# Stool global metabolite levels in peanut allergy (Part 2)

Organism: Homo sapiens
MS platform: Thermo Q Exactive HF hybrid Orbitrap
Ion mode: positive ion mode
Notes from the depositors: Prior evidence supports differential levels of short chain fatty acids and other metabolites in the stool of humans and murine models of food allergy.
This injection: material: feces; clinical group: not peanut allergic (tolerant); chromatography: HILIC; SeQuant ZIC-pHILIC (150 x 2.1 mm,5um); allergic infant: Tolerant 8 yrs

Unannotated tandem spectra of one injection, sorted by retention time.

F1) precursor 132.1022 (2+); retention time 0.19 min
69.0706 7
86.0971 100
132.1021 5

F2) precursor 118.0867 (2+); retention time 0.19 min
55.0552 24
56.0504 10
72.0816 100
82.8866 2
83.0500 3
100.0761 9
101.0604 24
107.8758 2
118.0870 12

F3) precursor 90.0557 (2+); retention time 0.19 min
70.0660 10
72.0816 100
75.9463 2
86.6828 2
90.0556 5

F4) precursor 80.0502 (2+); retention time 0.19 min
53.0396 2
80.0503 100

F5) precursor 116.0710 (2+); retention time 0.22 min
70.0660 100
116.0710 31

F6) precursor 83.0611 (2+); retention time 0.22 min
54.1281 3
56.4503 3
64.4166 3
69.7087 3
72.6038 4
75.7415 5
75.8287 3
77.9476 4
79.0514 4
79.0570 4
79.0715 6
79.1650 4
83.0611 100
86.3657 4
86.4034 4
86.4200 6
86.4338 4
87.9695 4
90.5325 4

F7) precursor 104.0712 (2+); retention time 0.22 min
58.0660 58
69.0344 25
75.8371 5
75.9401 5
79.1010 6
79.1061 7
79.1241 5
79.1294 7
79.2826 5
82.8777 5
86.0608 35
86.3632 7
86.4569 6
86.4830 6
87.0448 100
87.1005 8
90.4749 4
99.5925 5
99.5994 5
104.0713 18
107.8801 6
121.7834 7

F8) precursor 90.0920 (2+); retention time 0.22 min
55.0553 2
70.0661 4
70.6950 2
72.0816 100
79.9718 2
79.9786 3
83.5735 2
90.0919 64
95.9337 2
107.8760 3

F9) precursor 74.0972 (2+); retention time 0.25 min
56.0504 21
57.0345 7
58.9359 1
65.4642 1
70.3021 1
70.3538 2
70.4536 1
70.6967 2
74.0972 100
76.4347 2
76.4887 1
77.9429 2
79.7642 1
79.7946 1
79.8463 2
79.8518 2
79.9262 1
83.3804 1
83.4359 2
83.5152 1
87.1802 1
87.2737 2

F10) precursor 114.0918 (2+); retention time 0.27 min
50.3403 1
64.6320 1
67.0553 1
68.0504 1
69.0707 6
71.0864 1
72.0817 1
76.0232 1
76.0427 1
76.0786 1
76.3784 1
79.0552 6
79.4027 1
79.4777 1
82.9460 1
86.0611 1
86.0718 1
95.2343 1
96.0815 5
97.0652 1
100.0116 1
114.0918 100

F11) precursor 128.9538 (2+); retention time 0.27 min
54.1251 3
62.9826 21
64.4139 3
72.7010 2
75.8532 2
78.8486 2
79.1171 2
79.1723 2
79.1814 3
79.1885 3
79.2063 2
79.2435 2
82.7630 2
86.5150 2
86.5417 3
90.5865 2
95.0112 2
107.8750 3
110.1532 3
128.9538 100
131.7525 3
146.6336 2

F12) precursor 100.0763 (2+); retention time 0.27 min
55.0552 8
56.0504 11
72.0815 2
73.2542 1
73.2768 1
76.3574 1
76.4018 1
76.4178 1
76.4307 1
77.9407 1
79.7095 1
79.7572 1
79.7617 2
79.8270 1
79.8560 1
82.0659 4
83.0864 11
83.3432 1
87.1178 1
87.1716 1
100.0763 100
116.7972 1

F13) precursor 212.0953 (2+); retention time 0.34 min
58.0661 6
58.9338 1
70.0661 1
70.6940 1
72.0816 5
75.9192 1
79.3013 1
82.8241 1
82.8591 1
82.8903 1
82.9403 1
86.7624 1
88.0762 1
90.0920 3
90.6842 1
96.2202 1
121.7797 1
123.0111 3
137.2733 1
168.0698 1
195.1135 3
212.0952 100

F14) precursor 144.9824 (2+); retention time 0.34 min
58.9374 4
62.9298 45
77.9433 4
79.6899 3
79.7318 3
79.7984 3
79.8124 3
79.8172 4
82.4578 3
83.3801 3
83.4051 5
86.0970 10
86.3632 4
87.2352 4
87.2409 4
91.3182 3
91.3474 3
100.4099 3
121.9665 100
128.1072 4
131.3952 4
144.9820 15

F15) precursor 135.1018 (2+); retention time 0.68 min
54.1298 21
62.1770 25
73.0656 100
76.1077 25
76.1234 21
76.1889 21
79.4041 29
79.4448 23
79.4504 26
79.4561 28
79.4997 26
83.0247 25
83.1056 29
83.1109 21
86.8255 23
86.8397 22
86.8599 21
86.8786 23
90.9229 28
100.1284 24
107.8848 24
122.9607 21

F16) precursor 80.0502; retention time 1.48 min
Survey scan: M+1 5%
53.0395 1
80.0502 100

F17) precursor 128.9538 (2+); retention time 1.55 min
61.9747 1
62.9826 24
71.8849 1
78.2084 1
78.2515 2
78.2749 2
78.2798 2
81.7626 2
81.7939 2
85.5225 1
85.5504 2
85.5561 2
85.5801 1
85.6151 1
89.5774 3
89.6792 2
93.8576 2
93.8963 2
103.5183 2
107.8747 2
128.9538 100
131.6633 2

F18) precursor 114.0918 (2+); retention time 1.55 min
69.0707 5
69.4004 1
72.3230 1
77.7822 1
77.9412 1
78.6811 1
78.7010 1
78.7417 1
78.8009 1
79.0549 7
85.9609 1
85.9903 1
86.0654 1
86.3623 1
89.9760 1
90.1478 1
96.0813 5
96.2255 1
97.0654 2
107.8802 1
114.0917 100
131.0666 1

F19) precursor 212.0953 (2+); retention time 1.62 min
58.0661 6
72.0816 4
78.2383 1
78.2439 1
78.2882 1
78.2930 1
81.7377 1
81.8114 1
88.0763 2
90.0923 3
93.8248 1
123.0117 4
168.0690 1
212.0953 100

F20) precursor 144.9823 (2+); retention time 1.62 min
57.1783 2
58.9379 2
62.9299 43
64.4186 3
70.7014 2
72.3682 3
78.7746 3
82.1959 2
86.0979 3
86.1030 3
89.7221 2
96.2310 3
121.7892 3
121.9665 100
123.2893 3
130.9814 3
138.5721 2
144.9825 10
152.6575 3
152.7740 4
152.7872 3
164.4917 3

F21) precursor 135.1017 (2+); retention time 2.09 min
52.9692 22
60.6034 20
70.6963 20
72.4512 22
73.0656 100
75.5153 19
75.5675 23
78.7215 27
78.8117 21
78.9808 26
82.2554 23
82.3223 23
85.0261 21
86.0320 24
94.4171 19
94.5710 24
115.5917 20
121.7838 19
131.3400 28
144.4290 21
150.1832 19
153.1984 21

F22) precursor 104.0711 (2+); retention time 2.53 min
57.0344 32
58.0659 36
66.2179 25
71.9341 31
74.9560 28
74.9955 30
76.1411 24
78.2085 25
78.2737 23
78.3929 32
78.4013 32
78.4353 24
78.4650 28
81.7459 27
81.8168 31
86.0607 100
87.0447 54
96.2211 27
104.0710 56
107.8720 26
108.8754 23
121.7742 27

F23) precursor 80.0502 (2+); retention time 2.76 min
53.0394 2
80.0503 100

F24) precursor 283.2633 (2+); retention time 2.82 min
55.0551 85
57.0708 100
67.0551 36
69.0707 89
71.0864 75
81.0704 56
83.0862 68
85.1018 55
93.0707 35
95.0861 60
97.1018 45
109.1017 39
111.1174 30
121.1015 37
125.0963 30
135.1168 47
139.1121 35
149.1326 46
153.1277 34
163.1485 36
247.2421 97
265.2526 98

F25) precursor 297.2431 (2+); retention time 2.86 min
55.0551 17
57.0709 9
67.0551 24
69.0707 16
79.0551 12
81.0707 29
83.0866 8
93.0704 13
95.0862 29
109.1019 15
121.1016 13
123.1171 12
139.1122 10
149.1331 9
183.1381 12
243.2115 9
247.2424 10
256.2637 36
261.2220 19
265.2532 11
279.2320 100
297.2436 21

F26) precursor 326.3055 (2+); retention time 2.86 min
55.0552 1
57.0707 5
62.0609 5
67.0551 2
69.0707 1
70.0660 4
71.0864 2
81.0705 2
85.1019 1
88.0764 51
95.0862 2
285.2972 3
326.3055 100

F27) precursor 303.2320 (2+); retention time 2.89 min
55.0552 7
67.0551 9
79.0550 10
81.0706 23
91.0550 12
93.0706 15
95.0860 15
105.0704 19
107.0861 12
109.1019 9
119.0859 19
121.1015 22
123.1172 9
133.1014 10
135.1171 8
159.1168 8
161.1327 11
189.1640 18
229.1955 18
247.1692 7
285.2211 14
303.2319 100

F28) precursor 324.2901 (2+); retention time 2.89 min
55.0551 15
57.0707 13
62.0609 84
67.0550 19
69.0706 12
71.0865 10
79.0550 9
81.0706 17
83.0863 8
93.0704 6
95.0861 13
97.1016 6
109.1019 7
111.1172 5
121.1018 7
149.1326 6
247.2439 12
265.2528 21
283.2621 22
306.2808 9
307.2636 9
324.2900 100

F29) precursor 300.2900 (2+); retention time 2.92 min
55.0551 5
57.0708 18
62.0609 100
67.0552 8
69.0708 5
71.0864 10
81.0706 9
83.0863 6
95.0863 7
97.1018 7
98.1052 3
109.1015 3
111.1172 3
123.1170 3
141.1275 7
142.1310 6
246.2301 8
254.2568 5
264.2409 8
282.2500 5
282.2800 4
283.2631 15

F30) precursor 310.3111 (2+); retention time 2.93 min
55.0552 2
57.0708 3
58.9294 1
69.0708 1
70.6889 1
72.0452 16
78.0091 1
83.0864 1
85.2596 1
85.3799 1
85.3927 1
94.2902 1
100.0762 1
107.8695 1
114.0917 1
128.1072 1
134.8809 1
184.4677 1
228.2311 3
292.2635 2
300.3163 3
310.3105 100
